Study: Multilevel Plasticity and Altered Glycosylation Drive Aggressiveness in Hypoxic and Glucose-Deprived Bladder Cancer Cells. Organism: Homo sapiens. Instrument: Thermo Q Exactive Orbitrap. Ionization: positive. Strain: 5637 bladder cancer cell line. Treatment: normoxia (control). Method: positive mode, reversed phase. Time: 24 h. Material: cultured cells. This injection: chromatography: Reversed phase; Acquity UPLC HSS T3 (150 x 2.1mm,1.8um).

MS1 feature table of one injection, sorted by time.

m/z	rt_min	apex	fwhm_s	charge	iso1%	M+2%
178.0321	14.12	4.9e4	37	-	-	-
111.1172	14.12	4.8e4	20	-	-	-
910.2333	14.12	4.4e4	9	-	-	-
631.4887	14.12	4.1e4	9	-	-	-
110.0968	14.12	3.8e4	9	-	-	-
833.2383	14.14	9.1e4	297	-	-	-
760.2184	14.14	4.5e4	17	-	-	-
136.0384	14.16	3.1e5	7	-	-	-
609.5443	14.16	7.3e4	272	-	-	-
261.1307	14.16	4.9e4	12	-	-	-
213.0231	14.16	4.4e4	13	-	-	-
137.0960	14.18	4.6e4	15	-	-	-
121.9663	14.18	4.5e4	13	-	-	-
507.5116	14.18	4.2e4	13	-	-	-
818.6029	14.20	5.6e4	28	-	-	-
86.0607	14.20	4.5e4	28	-	-	-
206.1175	14.20	4.1e4	12	-	-	-
612.5232	14.23	7.2e4	234	-	-	-
759.2195	14.23	7.1e4	252	-	-	-
135.0134	14.23	6.4e4	19	-	-	-
150.0432	14.23	6.1e4	25	-	-	-
578.4975	14.23	5.7e4	7	-	-	-
174.1356	14.23	5.6e4	52	-	-	-
130.1641	14.23	5.2e4	25	-	-	-
214.1260	14.23	5.2e4	55	-	-	-
619.5292	14.23	5.2e4	24	-	-	-
127.0616	14.23	4.7e4	27	-	-	-
114.0958	14.23	4.6e4	16	-	-	-
283.1749	14.23	4.1e4	15	-	-	-
137.0595	14.23	4.1e4	9	-	-	-
170.1539	14.27	6.7e4	166	-	-	-
633.5041	14.27	6.4e4	94	-	-	-
190.1224	14.27	4.7e4	19	-	-	-
485.4908	14.27	3.9e4	9	-	-	-
608.5427	14.29	1.9e5	288	-	-	-
565.5373	14.29	1.2e5	288	-	-	-
747.5703	14.29	5.2e4	35	-	-	-
583.5453	14.29	4.8e4	12	-	-	-
784.5825	14.32	2.4e5	233	-	-	-
698.5534	14.32	1.2e5	7	-	-	-
